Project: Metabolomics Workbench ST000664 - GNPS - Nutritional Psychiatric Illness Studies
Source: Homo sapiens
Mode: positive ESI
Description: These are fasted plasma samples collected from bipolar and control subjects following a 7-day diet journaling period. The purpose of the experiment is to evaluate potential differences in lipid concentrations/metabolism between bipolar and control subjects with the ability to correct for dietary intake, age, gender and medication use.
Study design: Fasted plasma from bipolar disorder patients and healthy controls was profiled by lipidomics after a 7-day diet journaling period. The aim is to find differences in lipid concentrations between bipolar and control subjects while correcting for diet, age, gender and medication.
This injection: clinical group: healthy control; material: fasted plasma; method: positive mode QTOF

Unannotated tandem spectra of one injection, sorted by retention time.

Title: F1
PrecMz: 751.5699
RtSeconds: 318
mzs: [146.982,184.074,546.443,567.446,568.448,617.437,665.453,692.429,692.453,701.570,720.511,723.524,724.556,751.567]
intensities: [2.6,40.4,1.8,3.0,10.0,2.6,2.4,9.5,4.9,3.4,6.1,3.7,8.0,100.0]

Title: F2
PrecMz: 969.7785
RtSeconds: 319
mzs: [117.090,175.133,233.175,291.216,349.259,657.477,952.520,952.769,969.790]
intensities: [3.2,7.0,6.4,3.8,4.1,100.0,2.6,25.7,96.6]

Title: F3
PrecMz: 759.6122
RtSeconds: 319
mzs: [184.074,701.558,759.609]
intensities: [33.4,100.0,15.8]

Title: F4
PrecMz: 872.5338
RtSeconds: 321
mzs: [184.074,678.504,872.543]
intensities: [13.5,100.0,29.8]

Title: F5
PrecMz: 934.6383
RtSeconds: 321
mzs: [415.176,471.239,527.302,563.227,581.239,619.289,637.302,639.424,675.352,693.364,731.417,749.427,805.489,934.640]
intensities: [9.7,12.2,20.6,5.9,12.3,7.2,17.5,5.1,11.1,25.0,17.7,37.6,13.0,100.0]

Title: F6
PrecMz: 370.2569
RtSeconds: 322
mzs: [104.112,118.919,136.928,162.946,167.099,180.958,184.075,222.015,222.039,262.252,271.242,325.347,361.253,370.260]
intensities: [3.1,8.6,3.2,51.4,3.1,3.2,4.9,8.5,3.6,23.0,3.0,4.3,41.7,100.0]

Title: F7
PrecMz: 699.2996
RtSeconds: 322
mzs: [184.075,640.435,697.541]
intensities: [100.0,21.1,11.0]

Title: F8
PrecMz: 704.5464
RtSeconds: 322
mzs: [125.000,184.073,185.076,186.077,187.081,686.551]
intensities: [2.2,100.0,33.9,25.2,4.0,2.1]

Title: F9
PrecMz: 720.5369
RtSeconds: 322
mzs: [100.112,184.072,262.253,461.792,500.486,518.493,519.489,621.310,650.437,654.399,680.416,680.450,690.991,720.534]
intensities: [1.2,5.1,1.8,2.1,8.2,9.2,1.4,2.2,1.1,1.8,1.8,1.8,5.8,100.0]

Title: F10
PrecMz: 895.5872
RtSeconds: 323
mzs: [184.074,701.558,895.578]
intensities: [18.7,100.0,21.9]

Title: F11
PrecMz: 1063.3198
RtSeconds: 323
mzs: [184.073,540.477,541.485,664.467,665.465,665.500,700.487,701.491,701.558,701.605,702.558,723.538,724.541,1063.310]
intensities: [26.5,2.6,2.6,21.2,6.5,2.5,4.2,3.8,93.5,4.9,48.5,100.0,55.9,75.7]

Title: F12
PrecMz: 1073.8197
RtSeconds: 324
mzs: [540.469,664.468,665.458,723.543,724.534,724.561,1073.818]
intensities: [6.6,16.1,3.3,100.0,3.7,4.6,50.4]

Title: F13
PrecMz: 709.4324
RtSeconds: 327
mzs: [59.063,184.073,515.605,605.046,605.072,622.307,709.431]
intensities: [7.8,13.0,1.7,1.9,6.6,3.8,100.0]

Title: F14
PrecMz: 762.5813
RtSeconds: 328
mzs: [184.073,704.519,762.575]
intensities: [19.2,100.0,29.2]

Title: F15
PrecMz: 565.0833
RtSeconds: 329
mzs: [116.968,195.035,268.951,310.998,329.005,353.048,371.055,565.082]
intensities: [2.8,24.7,3.1,5.3,10.5,2.6,100.0,3.7]

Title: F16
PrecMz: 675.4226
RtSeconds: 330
mzs: [125.000,184.073,617.180,657.548,673.275,675.423]
intensities: [0.6,24.9,0.6,0.8,0.7,100.0]

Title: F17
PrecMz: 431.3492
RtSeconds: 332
mzs: [116.968,151.075,165.055,165.090,166.097,167.071,191.106,195.035,203.110,207.099,221.119,237.082,403.350,431.349]
intensities: [7.8,3.0,1.5,2.7,1.6,10.5,1.8,24.9,1.3,1.3,1.3,35.5,4.0,100.0]

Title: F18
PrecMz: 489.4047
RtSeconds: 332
mzs: [59.062,95.085,195.028,195.037,195.054,237.079,237.091,295.116,295.140,428.366,431.353,489.402]
intensities: [17.3,1.2,1.9,0.8,1.7,8.1,9.5,1.4,1.4,3.3,11.9,100.0]

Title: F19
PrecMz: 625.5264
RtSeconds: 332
mzs: [83.087,91.059,97.107,116.967,135.121,171.122,195.036,203.171,203.183,237.079,339.286,393.297,431.357,625.518]
intensities: [0.8,1.1,0.7,1.2,0.8,0.6,11.5,1.4,0.6,1.7,15.2,1.8,1.9,100.0]

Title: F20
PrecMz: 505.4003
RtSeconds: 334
mzs: [59.063,195.032,311.268]
intensities: [100.0,7.7,6.6]

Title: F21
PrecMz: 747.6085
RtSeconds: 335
mzs: [184.073,671.544,689.558,729.598,747.599]
intensities: [48.5,2.1,100.0,4.1,53.7]

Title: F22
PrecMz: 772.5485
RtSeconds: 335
mzs: [184.074,388.273,529.507,653.467,711.519,711.574,712.365,712.544,712.602,714.552,754.557,772.544]
intensities: [16.4,0.5,0.6,2.4,1.7,0.6,0.6,15.3,0.6,1.1,0.6,100.0]

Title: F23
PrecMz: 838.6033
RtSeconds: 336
mzs: [184.073,780.553,838.601]
intensities: [11.2,100.0,21.1]

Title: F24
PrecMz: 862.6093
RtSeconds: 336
mzs: [184.074,804.550,862.603]
intensities: [11.7,100.0,18.5]

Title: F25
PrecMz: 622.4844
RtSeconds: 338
mzs: [104.111,184.074,223.046,434.158,454.120,509.198,510.188,557.263,566.228,566.246,566.277,604.464,605.476,622.484]
intensities: [3.3,11.4,1.1,0.9,1.9,1.2,3.8,1.9,1.8,2.0,2.5,5.3,1.6,100.0]

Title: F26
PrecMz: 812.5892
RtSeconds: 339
mzs: [184.073,754.537,812.586]
intensities: [13.8,100.0,25.8]

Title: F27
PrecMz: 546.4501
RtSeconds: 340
mzs: [55.057,83.085,100.114,146.874,147.029,313.270,511.397,529.382,529.422,537.874,546.456]
intensities: [1.2,1.0,45.2,2.6,2.6,17.6,2.4,7.3,3.6,4.9,100.0]

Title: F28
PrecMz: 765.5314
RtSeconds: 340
mzs: [184.074,185.075,569.460,580.537,582.457,624.492,706.433,706.469,731.546,732.515,752.514,753.526,754.557,765.539]
intensities: [11.3,3.0,4.0,5.5,3.2,4.0,6.2,4.6,2.7,4.5,4.3,3.2,5.1,100.0]

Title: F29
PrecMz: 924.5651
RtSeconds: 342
mzs: [184.074,730.537,924.563]
intensities: [10.7,100.0,27.4]

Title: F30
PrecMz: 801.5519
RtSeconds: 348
mzs: [184.074,185.080,219.174,444.213,682.445,742.475,743.525,756.550,780.560,781.557,784.521,784.556,801.558]
intensities: [11.6,0.9,20.0,1.3,1.1,0.7,0.7,4.4,2.1,1.7,1.7,0.5,100.0]

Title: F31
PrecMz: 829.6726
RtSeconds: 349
mzs: [184.073,618.009,635.515,645.488,646.490,730.533,756.547,757.545,769.494,770.478,771.577,802.532,803.506,829.674]
intensities: [35.8,5.4,2.8,3.9,25.2,14.9,4.5,5.4,3.1,35.3,3.1,5.5,3.2,100.0]

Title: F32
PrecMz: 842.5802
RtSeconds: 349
mzs: [184.076,240.062,565.512,565.534,725.574,781.567,782.536,783.430,783.569,784.569,784.637,830.555,831.569,842.587]
intensities: [11.8,3.4,4.9,2.9,1.4,1.4,2.1,4.1,5.4,61.5,1.8,3.9,1.5,100.0]

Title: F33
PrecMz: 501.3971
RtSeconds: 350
mzs: [85.102,117.037,199.110,341.292,341.308,341.318,409.355,483.386,483.424,501.402]
intensities: [3.3,22.2,15.3,3.3,22.2,4.4,14.6,100.0,5.3,42.7]

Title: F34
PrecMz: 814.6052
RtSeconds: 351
mzs: [184.074,756.554,814.601]
intensities: [14.8,100.0,19.4]

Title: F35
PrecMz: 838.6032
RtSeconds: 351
mzs: [184.074,780.552,838.606]
intensities: [13.4,100.0,14.1]

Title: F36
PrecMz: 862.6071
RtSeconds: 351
mzs: [184.074,256.271,264.270,282.277,490.497,502.499,520.510,538.524,682.545,801.532,802.553,804.553,844.615,859.827]
intensities: [11.8,2.9,29.8,5.3,2.3,12.8,90.4,11.7,6.1,3.9,39.4,100.0,92.4,3.2]

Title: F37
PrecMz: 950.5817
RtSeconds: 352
mzs: [184.074,756.553,950.576]
intensities: [10.1,100.0,24.8]

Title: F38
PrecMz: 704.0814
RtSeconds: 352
mzs: [86.098,125.001,184.075,184.964,185.077,685.564,686.565,701.312,702.315]
intensities: [3.2,6.6,100.0,2.7,13.4,4.2,3.5,2.1,2.2]

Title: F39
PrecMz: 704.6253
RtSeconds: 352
mzs: [86.099,125.001,184.074,184.851,184.964,185.077,686.565,702.325]
intensities: [4.3,9.4,100.0,4.0,7.9,41.0,16.0,8.8]

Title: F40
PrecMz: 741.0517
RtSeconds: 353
mzs: [162.959,184.075,542.486,542.525,595.458,666.479,682.450,703.567,703.588,719.451,719.473,725.555,726.550,741.059]
intensities: [4.4,35.5,28.2,2.2,12.6,36.1,4.5,40.4,20.9,4.6,2.0,100.0,15.9,2.1]

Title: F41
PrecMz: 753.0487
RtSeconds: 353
mzs: [184.075,542.497,619.471,666.482,667.471,703.578,703.631,725.550,725.577,726.536,743.446,743.473,743.502,753.053]
intensities: [70.6,31.3,23.9,51.0,8.0,100.0,9.2,82.1,37.6,7.2,8.6,12.4,11.3,31.8]

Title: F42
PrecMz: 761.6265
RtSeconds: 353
mzs: [184.074,703.574,761.622]
intensities: [29.2,100.0,13.4]

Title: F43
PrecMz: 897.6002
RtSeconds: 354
mzs: [184.074,703.575,897.602]
intensities: [19.9,100.0,18.9]

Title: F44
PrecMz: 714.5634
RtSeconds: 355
mzs: [184.073,542.489,573.489,666.484,703.571,704.582]
intensities: [35.7,21.6,27.7,36.8,100.0,8.1]

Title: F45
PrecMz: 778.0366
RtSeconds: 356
mzs: [146.983,184.074,573.485,595.469,719.463,725.553,756.553,757.554,758.547]
intensities: [2.6,42.9,5.5,18.4,24.9,2.2,100.0,15.2,5.6]

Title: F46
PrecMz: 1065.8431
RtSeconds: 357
mzs: [184.073,185.078,521.342,600.488,666.476,703.579,704.591,725.557,725.600,782.566,783.560,783.584,829.575,1065.829]
intensities: [25.2,5.8,4.7,4.9,7.5,100.0,5.6,48.8,5.8,10.1,28.1,16.2,5.1,7.6]

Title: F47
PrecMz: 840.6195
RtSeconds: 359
mzs: [184.074,782.567,840.620]
intensities: [13.1,100.0,13.7]

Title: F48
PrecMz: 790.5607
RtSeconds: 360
mzs: [184.074,369.353,604.534,605.545,649.508,731.454,732.554,756.547,757.548,780.554,781.557,782.569,783.572,790.571]
intensities: [27.8,1.3,2.0,8.0,2.3,1.8,3.4,6.2,4.5,7.4,8.0,45.4,7.3,100.0]

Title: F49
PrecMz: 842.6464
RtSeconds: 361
mzs: [184.074,185.078,783.570,784.576]
intensities: [10.7,2.5,14.1,100.0]

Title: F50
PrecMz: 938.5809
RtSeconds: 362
mzs: [184.074,744.552,938.581]
intensities: [10.2,100.0,30.0]

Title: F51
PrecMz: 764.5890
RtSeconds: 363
mzs: [184.074,337.275,623.503,706.537]
intensities: [33.1,5.6,68.4,100.0]

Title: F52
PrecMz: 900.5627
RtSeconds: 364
mzs: [184.074,706.533,732.559]
intensities: [10.6,100.0,3.9]

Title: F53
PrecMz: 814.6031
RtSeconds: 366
mzs: [184.073,627.536,628.535,629.541,673.515,754.533,756.552,779.544,806.568]
intensities: [34.4,2.7,3.9,23.3,4.3,6.1,100.0,2.0,14.9]

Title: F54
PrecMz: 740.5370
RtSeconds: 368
mzs: [184.074,599.502,740.542]
intensities: [15.1,46.3,100.0]

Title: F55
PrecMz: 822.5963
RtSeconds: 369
mzs: [184.074,764.558,806.568,822.599]
intensities: [30.4,99.7,10.6,100.0]

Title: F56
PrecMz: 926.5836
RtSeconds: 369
mzs: [184.073,732.553,926.585]
intensities: [11.0,100.0,27.8]

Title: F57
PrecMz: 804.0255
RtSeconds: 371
mzs: [125.000,146.981,184.073,185.077,621.497,745.464,745.496,782.569,783.569,784.574,784.628,801.020]
intensities: [2.1,2.2,79.3,8.3,9.4,5.3,8.5,81.4,100.0,40.0,2.9,2.9]

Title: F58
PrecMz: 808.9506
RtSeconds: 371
mzs: [86.098,125.001,184.074,185.077,186.078,805.983]
intensities: [2.3,4.9,100.0,26.6,9.8,6.5]

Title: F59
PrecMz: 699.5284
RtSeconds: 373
mzs: [119.087,120.090,548.402,682.474]
intensities: [19.0,5.3,3.9,100.0]

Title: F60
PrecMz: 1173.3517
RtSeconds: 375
mzs: [184.074,758.567,759.569,780.547,781.554,782.568,783.570,784.571,804.548,805.554,806.562,1173.338]
intensities: [7.9,15.9,4.9,5.1,4.8,100.0,19.1,2.6,9.8,9.4,13.7,6.8]

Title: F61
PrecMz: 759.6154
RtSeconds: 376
mzs: [86.098,125.000,166.063,184.073,184.851,184.865,184.962,185.075,186.868,496.338,497.341,503.332,576.505,757.139]
intensities: [5.1,11.9,2.6,100.0,5.6,3.2,7.7,38.8,2.4,4.0,6.5,3.0,4.2,22.6]

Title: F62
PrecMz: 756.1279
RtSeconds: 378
mzs: [184.073,185.075,754.118]
intensities: [100.0,5.9,6.1]

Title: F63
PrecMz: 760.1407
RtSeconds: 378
mzs: [86.098,125.000,184.073,185.076,186.078,757.131,758.134]
intensities: [3.3,7.0,100.0,32.4,7.5,3.6,2.7]

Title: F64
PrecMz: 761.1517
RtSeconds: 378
mzs: [86.097,125.000,184.074,185.076,186.078,758.142,759.136]
intensities: [2.5,4.7,100.0,39.4,21.1,2.7,2.2]

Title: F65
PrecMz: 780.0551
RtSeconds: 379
mzs: [146.982,184.073,185.076,186.080,575.504,597.480,721.472,758.563,759.571,760.572,780.056]
intensities: [3.7,64.0,7.3,2.2,8.3,31.4,38.4,71.0,100.0,48.3,2.8]

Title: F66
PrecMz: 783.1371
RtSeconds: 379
mzs: [86.098,125.000,184.074,185.076,781.058]
intensities: [2.8,6.2,100.0,18.3,6.7]

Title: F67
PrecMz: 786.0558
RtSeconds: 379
mzs: [124.998,184.073,185.076,186.077,187.078,502.330,645.484,783.089,783.549,783.575]
intensities: [3.6,100.0,34.1,17.6,2.3,2.1,2.2,2.3,2.2,3.2]

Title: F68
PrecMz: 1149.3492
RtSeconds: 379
mzs: [184.073,758.569,759.571,760.575,780.544,781.548,782.566,783.571,1149.344]
intensities: [8.0,100.0,30.1,5.0,27.6,22.9,50.1,6.0,9.6]

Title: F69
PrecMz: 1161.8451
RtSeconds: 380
mzs: [184.072,758.567,759.566,780.562,781.553,782.563,783.568,784.592,804.539,804.567,806.560,807.572,808.584,1161.831]
intensities: [11.1,100.0,15.8,8.6,6.1,43.3,22.0,6.4,3.3,3.5,9.0,3.9,34.3,8.4]

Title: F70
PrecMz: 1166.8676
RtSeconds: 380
mzs: [184.073,758.568,759.575,760.573,782.569,783.572]
intensities: [7.6,100.0,52.8,3.5,52.2,27.6]

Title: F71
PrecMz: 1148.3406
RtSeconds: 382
mzs: [184.073,597.486,721.474,758.562,759.568,780.545,781.555,808.583,1148.334]
intensities: [8.2,3.6,7.8,84.5,8.8,100.0,10.4,3.8,17.8]

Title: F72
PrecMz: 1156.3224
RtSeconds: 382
mzs: [184.074,746.559,758.567,759.569,760.573,761.577,762.581,777.541,782.552,784.580,785.586,786.597,808.594,1156.322]
intensities: [11.1,2.7,84.4,100.0,67.1,26.5,3.6,2.3,3.5,10.5,9.1,2.6,2.6,86.2]

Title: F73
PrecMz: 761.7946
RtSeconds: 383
mzs: [125.001,184.074,185.077,186.078,187.080,759.140]
intensities: [3.0,100.0,43.4,33.6,4.5,7.0]

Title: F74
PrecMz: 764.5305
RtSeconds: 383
mzs: [184.074,579.534,623.502,764.535]
intensities: [2.8,100.0,64.6,86.2]

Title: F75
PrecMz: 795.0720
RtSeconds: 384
mzs: [184.073,185.075,758.568,759.574,780.549,781.555,782.565,783.573,784.583,785.583,786.591,787.594,788.602,795.065]
intensities: [98.3,12.6,29.5,27.6,37.3,34.9,18.0,11.6,100.0,64.7,63.4,49.6,12.4,16.5]

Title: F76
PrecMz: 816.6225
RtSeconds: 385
mzs: [184.073,758.568,808.588]
intensities: [17.8,100.0,3.4]

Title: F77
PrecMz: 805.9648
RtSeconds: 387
mzs: [184.074,185.077,601.523,623.501,747.493,747.571,759.583,784.584,785.586,786.583]
intensities: [73.0,4.8,3.6,13.1,14.3,20.0,2.6,84.5,100.0,27.8]

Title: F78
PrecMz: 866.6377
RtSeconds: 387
mzs: [184.073,808.583,866.633]
intensities: [11.6,100.0,19.4]

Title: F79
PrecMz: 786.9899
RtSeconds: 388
mzs: [125.000,184.073,185.076,186.078,772.587,784.055,784.588]
intensities: [5.0,100.0,34.7,14.2,2.9,4.4,3.6]

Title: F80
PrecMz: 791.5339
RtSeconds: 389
mzs: [125.000,184.073,185.077,551.334,605.547,606.552,649.516,650.521,789.044]
intensities: [2.6,100.0,15.7,2.4,7.5,51.4,2.7,31.9,5.8]

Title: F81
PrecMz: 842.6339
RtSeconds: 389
mzs: [184.074,784.583,842.634]
intensities: [13.5,100.0,15.7]

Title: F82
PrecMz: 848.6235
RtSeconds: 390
mzs: [184.073,784.573,790.569]
intensities: [18.5,3.5,100.0]

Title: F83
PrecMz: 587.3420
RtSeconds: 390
mzs: [179.001,180.984,224.990,247.061,261.076,307.069,389.152,427.253,569.337,587.340]
intensities: [6.7,3.4,2.7,8.0,2.9,5.9,10.7,100.0,15.2,12.8]

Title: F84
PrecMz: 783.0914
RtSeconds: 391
mzs: [125.000,184.073,185.076,758.572,759.575,781.552]
intensities: [2.6,100.0,7.5,3.1,3.7,3.1]

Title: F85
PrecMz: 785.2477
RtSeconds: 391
mzs: [86.098,125.000,184.074,184.850,184.963,185.076,783.071]
intensities: [3.9,8.6,100.0,2.5,5.4,24.5,11.7]

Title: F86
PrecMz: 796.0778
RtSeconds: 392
mzs: [184.073,185.077,579.531,580.536,623.500,624.503,747.491,748.495,766.572,784.583,785.584,790.572,794.024,796.072]
intensities: [100.0,2.5,9.2,6.4,5.5,4.1,6.8,5.5,10.4,44.0,38.2,2.3,2.2,5.3]

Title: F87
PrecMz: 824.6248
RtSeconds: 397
mzs: [184.073,766.572]
intensities: [18.6,100.0]

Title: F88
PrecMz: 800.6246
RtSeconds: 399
mzs: [184.073,742.572,800.615]
intensities: [18.7,100.0,32.5]

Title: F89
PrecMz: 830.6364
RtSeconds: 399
mzs: [184.073,647.502,771.487,772.584,830.636]
intensities: [14.7,2.2,2.6,100.0,23.8]

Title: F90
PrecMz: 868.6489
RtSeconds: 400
mzs: [184.073,810.599,868.652]
intensities: [11.1,100.0,18.2]

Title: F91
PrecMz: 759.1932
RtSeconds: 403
mzs: [125.000,184.074,185.076,186.079]
intensities: [2.6,100.0,20.0,3.4]
